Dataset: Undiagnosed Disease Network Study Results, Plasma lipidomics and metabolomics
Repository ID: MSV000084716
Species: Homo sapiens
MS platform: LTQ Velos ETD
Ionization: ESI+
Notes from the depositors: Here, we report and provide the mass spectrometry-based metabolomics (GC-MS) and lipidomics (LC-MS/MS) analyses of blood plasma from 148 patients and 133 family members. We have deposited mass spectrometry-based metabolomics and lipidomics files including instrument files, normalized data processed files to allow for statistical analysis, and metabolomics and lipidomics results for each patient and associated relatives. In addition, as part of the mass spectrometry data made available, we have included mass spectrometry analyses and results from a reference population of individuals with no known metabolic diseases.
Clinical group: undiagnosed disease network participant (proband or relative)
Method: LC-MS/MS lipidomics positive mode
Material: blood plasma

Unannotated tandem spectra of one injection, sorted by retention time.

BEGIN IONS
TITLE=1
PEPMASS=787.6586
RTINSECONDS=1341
183.9842 100
185.0759 27
185.9527 8
663.4781 3
769.6219 21
END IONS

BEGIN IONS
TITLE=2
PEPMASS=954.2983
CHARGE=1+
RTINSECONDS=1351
163.0604 4
207.0686 3
223.0638 5
237.0793 100
238.0798 24
239.0759 17
311.0977 5
END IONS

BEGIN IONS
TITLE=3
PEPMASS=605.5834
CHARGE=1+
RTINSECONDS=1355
299.2302 80
300.2338 3
345.3368 5
346.3241 74
569.4926 6
570.5411 92
587.5895 6
588.5150 100
END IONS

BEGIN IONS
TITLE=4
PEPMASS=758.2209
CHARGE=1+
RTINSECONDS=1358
147.0656 21
149.0449 57
167.0555 7
184.0733 50
207.0322 10
221.0844 52
225.0429 25
239.0953 14
266.9992 6
281.0512 100
285.0098 10
295.1018 4
299.0617 62
326.9662 11
341.0177 72
344.9764 15
355.0701 48
359.0287 46
400.9858 5
415.0368 55
429.0887 18
475.0041 8
503.1058 4
END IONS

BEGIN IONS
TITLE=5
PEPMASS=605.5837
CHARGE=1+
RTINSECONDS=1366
264.2568 8
265.2024 10
299.2184 64
300.2863 4
345.3583 3
346.2997 60
569.5423 6
570.5255 82
575.7172 5
586.9962 5
587.6107 30
588.5262 100
END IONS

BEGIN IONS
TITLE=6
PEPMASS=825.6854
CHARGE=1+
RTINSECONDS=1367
183.9686 100
765.7151 9
766.4919 29
796.2206 3
807.5823 24
END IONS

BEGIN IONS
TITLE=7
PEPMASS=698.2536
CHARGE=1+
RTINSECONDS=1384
147.0655 16
149.0447 47
167.0552 5
207.0321 25
209.0115 4
221.0842 100
225.0427 58
239.0949 27
281.0510 42
295.1029 24
299.0615 26
355.0699 9
369.1217 9
END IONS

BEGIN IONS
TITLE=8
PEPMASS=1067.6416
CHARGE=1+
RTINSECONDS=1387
787.3320 12
843.3939 65
844.3969 11
899.4566 84
900.4606 16
955.5191 100
956.5208 18
1011.5815 22
1012.5850 5
END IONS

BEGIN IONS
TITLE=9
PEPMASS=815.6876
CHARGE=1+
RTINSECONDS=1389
184.0031 100
184.9971 28
185.9791 9
797.5748 28
END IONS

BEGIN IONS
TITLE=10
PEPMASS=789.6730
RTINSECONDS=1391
184.0623 100
185.0497 23
186.0589 6
770.6821 8
771.6476 20
END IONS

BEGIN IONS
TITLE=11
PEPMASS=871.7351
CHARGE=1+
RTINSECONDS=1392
268.1895 18
320.3575 3
573.5329 3
574.5654 5
632.6263 5
633.4427 8
688.5439 57
689.3476 13
689.9637 3
693.3958 4
715.6619 5
759.4714 4
767.8864 8
779.9270 7
785.9308 3
786.8743 11
787.6508 41
809.8992 6
810.8240 6
811.7651 8
812.5071 38
813.5438 100
825.6861 9
826.6136 3
839.8065 6
852.7245 11
853.7512 34
854.5980 6
END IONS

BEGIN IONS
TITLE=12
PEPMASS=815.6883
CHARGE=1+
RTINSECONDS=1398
184.0673 100
185.0751 27
186.0114 10
797.6816 26
END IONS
